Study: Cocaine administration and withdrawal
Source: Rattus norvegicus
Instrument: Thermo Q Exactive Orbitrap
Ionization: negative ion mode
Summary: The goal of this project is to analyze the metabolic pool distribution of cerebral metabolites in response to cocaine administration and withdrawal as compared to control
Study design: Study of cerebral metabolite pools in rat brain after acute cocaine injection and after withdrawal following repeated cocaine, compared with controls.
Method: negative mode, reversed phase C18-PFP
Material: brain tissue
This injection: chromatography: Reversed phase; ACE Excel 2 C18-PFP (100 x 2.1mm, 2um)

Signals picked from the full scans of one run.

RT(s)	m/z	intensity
323	503.4	8.6e3
323	378.1	7.7e3
323	584.5	3.7e4
323	927.3	3.1e4
323	953.3	2.6e4
323	343.3	2.4e4
323	366.4	2.3e4
323	913.1	2.2e4
323	829.8	2.2e4
323	791.3	2.1e4
323	373.2	2.0e4
323	947.4	2.0e4
323	733.0	1.8e4
323	390.9	1.6e4
323	425.1	1.5e4
323	461.4	1.5e4
323	383.3	1.3e4
323	566.3	1.2e4
323	209.1	1.2e4
323	398.4	1.1e4
323	135.1	9.8e3
323	441.3	9.4e3
323	407.4	5.8e3
324	622.4	3.4e4
324	850.6	3.0e4
324	854.4	2.9e4
324	884.6	2.7e4
324	837.4	2.6e4
324	415.3	2.5e4
324	811.7	2.4e4
324	664.7	2.4e4
324	404.3	2.0e4
324	472.4	1.9e4
324	687.6	1.7e4
324	745.6	1.5e4
324	934.4	1.3e4
324	985.0	1.2e4
324	187.1	6.5e3
324	726.7	2.9e4
324	229.2	2.9e4
324	413.8	2.1e4
324	377.2	2.0e4
324	348.4	1.7e4
324	101.0	1.6e4
324	931.3	1.5e4
324	842.3	6.3e3
324	467.2	5.7e3
325	409.4	2.8e4
325	446.6	2.3e4
325	682.4	1.7e4
325	738.5	1.3e4
325	368.4	1.0e4
325	670.6	9.6e3
325	690.8	9.1e3
325	374.3	3.7e4
325	878.4	2.4e4
325	225.1	2.3e4
325	884.1	1.6e4
325	943.3	1.5e4
325	830.5	1.2e4
325	356.7	6.9e3
325	314.9	2.5e4
325	824.7	2.4e4
325	637.3	2.0e4
325	169.1	1.4e4
325	466.4	8.6e3
325	710.4	6.9e3
326	470.1	2.7e4
326	184.2	2.5e4
326	743.3	2.2e4
326	673.8	1.6e4
326	319.4	1.6e4
326	87.0	1.1e4
326	265.3	1.1e4
326	957.6	3.9e4
326	334.2	3.9e4
326	910.2	3.5e4
326	457.3	3.4e4
326	299.3	3.4e4
326	879.6	3.3e4
326	993.2	2.8e4
326	957.0	2.6e4
326	941.2	2.3e4
326	717.0	2.1e4
326	944.2	2.1e4
326	171.2	2.0e4
326	496.9	1.9e4
326	667.7	1.8e4
326	693.4	1.7e4
326	714.4	1.6e4
326	600.6	1.6e4
326	264.2	1.4e4
326	946.1	1.1e4
326	85.0	6.6e3
326	894.2	3.2e4
326	143.2	2.4e4
326	790.5	1.9e4
326	335.3	1.9e4
326	95.0	1.6e4
326	547.4	1.4e4
326	402.8	1.2e4
326	624.3	1.1e4
326	448.4	9.2e3
326	744.8	8.1e3
327	960.1	2.6e4
327	905.8	1.7e4
327	899.3	3.8e4
327	913.6	2.0e4
328	980.5	3.7e4
328	213.3	3.4e4
328	246.3	3.1e4
328	417.4	2.9e4
328	683.4	2.6e4
328	931.5	2.5e4
328	435.3	2.3e4
328	401.3	2.0e4
328	506.8	1.3e4
328	197.2	1.1e4
328	569.5	1.1e4
328	219.4	9.3e3
328	165.0	3.9e4
328	386.2	3.8e4
328	461.5	3.5e4
328	650.9	3.0e4
328	439.4	2.9e4
328	787.3	2.9e4
328	966.2	2.8e4
328	460.5	2.7e4
328	670.4	2.2e4
328	549.2	2.2e4
328	844.7	2.0e4
328	590.1	2.0e4
328	105.0	1.9e4
328	321.3	1.7e4
328	323.1	1.6e4
328	185.1	1.3e4
328	945.6	1.3e4
328	982.5	1.2e4
328	791.6	1.1e4
328	718.7	3.9e4
328	663.8	3.8e4
328	391.5	3.3e4
328	393.0	2.8e4
328	662.5	2.3e4
328	972.8	2.2e4
328	938.8	2.2e4
328	121.1	2.2e4
328	157.2	2.1e4
328	479.4	2.0e4
328	970.7	1.9e4
328	691.2	1.9e4
328	943.0	1.8e4
328	343.3	1.7e4
328	375.3	1.7e4
328	745.6	9.8e3
329	365.1	3.8e4
329	560.5	3.5e4
329	627.3	3.4e4
329	979.0	3.1e4
329	199.2	2.2e4
329	229.1	2.1e4
329	932.6	1.8e4
329	380.0	1.8e4
329	247.3	1.5e4
329	965.7	1.4e4
329	709.3	1.3e4
329	954.7	1.0e4
329	99.0	5.7e3
329	620.7	3.3e4
329	926.5	2.0e4
329	675.0	1.9e4
329	796.7	1.6e4
329	913.0	1.6e4
329	905.9	1.6e4
329	291.3	1.4e4
329	639.0	1.3e4
329	922.0	1.1e4
329	341.2	1.1e4
329	601.2	9.0e3
329	342.2	7.5e3
330	956.6	3.4e4
330	903.3	3.2e4
330	301.3	3.0e4
330	621.5	2.9e4
330	918.3	2.4e4
330	908.4	2.1e4
330	823.6	1.6e4
330	986.1	1.2e4
330	906.5	8.1e3
330	850.5	2.6e4
330	828.6	2.0e4
330	221.2	1.8e4
330	339.3	1.8e4
330	960.8	1.4e4
330	939.6	1.2e4
330	936.0	1.2e4
330	428.3	6.5e3
330	996.0	6.1e3
330	901.2	2.1e4
330	383.5	1.5e4
330	508.5	1.4e4
330	856.4	1.3e4
330	934.3	1.2e4
330	728.7	1.2e4
330	998.4	1.1e4
330	164.2	8.7e3
330	522.3	7.6e3
330	925.6	7.5e3
330	777.5	6.3e3
331	978.6	1.9e4
331	898.2	1.8e4
331	879.4	1.5e4
331	89.0	1.4e4
331	534.1	1.3e4
331	679.3	1.3e4
331	893.6	1.1e4
331	775.5	1.0e4
331	406.5	9.2e3
331	532.5	8.8e3
331	967.7	8.1e3
331	700.6	7.2e3
331	748.4	6.8e3
331	467.4	5.7e3
331	809.6	3.8e4
331	940.3	2.2e4
331	984.6	1.3e4
331	943.9	1.2e4
331	372.3	1.2e4
331	715.5	1.2e4
331	892.3	1.1e4
331	317.3	1.1e4
331	507.6	1.1e4
331	969.2	1.0e4
331	827.5	9.7e3
331	619.8	9.2e3
331	629.7	8.6e3
331	990.3	8.5e3
331	151.1	8.4e3
331	907.1	7.4e3
332	898.9	2.7e4
332	383.2	2.6e4
332	912.2	2.5e4
332	924.2	1.7e4
332	536.7	1.6e4
332	352.5	1.4e4
332	533.1	1.3e4
332	845.6	1.1e4
332	937.5	1.1e4
332	661.6	9.0e3
332	385.3	6.6e3
332	701.6	6.2e3
332	521.6	6.1e3
332	201.1	5.8e3
332	382.1	3.4e4
332	884.2	2.7e4
332	690.6	2.3e4
332	942.3	1.8e4
332	855.5	1.6e4
332	957.7	1.3e4
332	843.6	8.2e3
332	677.2	8.0e3
332	783.6	7.7e3
332	707.5	7.1e3
332	772.0	6.7e3
332	651.5	2.6e4
332	602.0	2.3e4
332	870.0	1.9e4
332	730.2	1.6e4
332	846.4	1.5e4
332	603.4	1.5e4
332	227.2	1.5e4
332	980.0	1.4e4
332	977.7	1.3e4
332	854.0	1.2e4
332	407.5	9.6e3
332	597.7	9.2e3
332	920.2	8.4e3
332	371.3	6.5e3
332	628.4	6.5e3
332	437.1	6.3e3
332	644.7	6.2e3
332	704.5	6.1e3
332	626.8	5.8e3
333	896.2	3.4e4
333	868.9	1.6e4
333	864.4	1.5e4
333	786.0	7.5e3
333	158.1	6.3e3
333	836.4	3.2e4
333	883.2	1.6e4
333	341.1	1.5e4
333	693.4	1.5e4
333	306.3	1.3e4
333	851.3	1.2e4
333	712.6	1.1e4
333	698.5	7.6e3
333	950.4	6.2e3
334	433.2	1.7e4
334	985.5	1.7e4
334	993.2	1.6e4
334	954.9	1.1e4
334	355.2	9.4e3
334	241.3	8.7e3
334	706.6	7.9e3
334	356.7	6.6e3
334	813.9	6.3e3
334	649.7	3.7e4
334	837.5	3.4e4
334	394.4	3.1e4
334	830.6	2.3e4
334	666.7	2.0e4
334	404.4	1.3e4
334	971.8	1.3e4
334	819.7	1.1e4
334	967.4	1.1e4
334	733.6	1.0e4
334	599.4	9.5e3
334	411.4	7.1e3
334	287.2	6.7e3
334	906.5	6.6e3
334	250.9	6.0e3
334	711.5	5.6e3
334	473.4	3.7e4
334	965.7	3.5e4
334	595.3	2.8e4
334	687.7	2.7e4
334	852.4	2.4e4
334	694.5	2.2e4
334	891.7	2.0e4
334	822.4	1.8e4
334	995.0	1.6e4
334	925.2	1.5e4
334	614.2	1.4e4
334	405.4	1.3e4
334	937.1	1.3e4
334	975.0	1.3e4
334	509.6	1.2e4
334	968.2	1.2e4
334	987.8	1.1e4
334	163.1	1.0e4
334	378.3	9.6e3
334	961.0	9.3e3
334	261.3	7.6e3
334	450.7	5.7e3
335	459.5	3.3e4
335	662.8	3.1e4
335	964.6	3.0e4
335	415.1	2.8e4
335	722.3	2.5e4
335	938.6	2.2e4
335	213.1	2.1e4
335	402.4	1.8e4
335	983.0	1.7e4
335	941.9	1.7e4
335	354.4	1.5e4
335	441.4	1.4e4
335	557.6	1.3e4
335	537.8	1.3e4
335	85.0	1.2e4
335	762.6	1.2e4
335	574.6	1.2e4
335	397.2	1.2e4
335	323.3	1.1e4
335	398.4	1.1e4
335	675.9	1.1e4
335	652.5	1.1e4
335	491.4	9.9e3
335	87.0	9.7e3
335	379.3	8.6e3
335	749.7	8.3e3
335	751.5	6.5e3
335	351.3	3.5e4
335	900.4	3.4e4
335	361.4	2.3e4
335	587.4	2.2e4
335	882.5	2.1e4
335	173.0	2.0e4
335	159.0	1.9e4
335	360.4	1.9e4
335	823.2	1.6e4
335	101.1	1.4e4
335	429.7	1.2e4
335	708.7	1.2e4
335	426.4	1.2e4
335	483.4	1.2e4
335	461.3	1.2e4
335	744.6	9.2e3
335	591.6	8.9e3
335	713.9	8.9e3
335	335.4	8.5e3
335	546.2	8.1e3
335	420.5	6.1e3
336	359.3	3.1e4
336	916.1	3.0e4
336	353.4	2.8e4
336	944.3	2.8e4
336	327.6	2.0e4
336	586.3	1.9e4
336	401.0	1.9e4
336	879.8	1.6e4
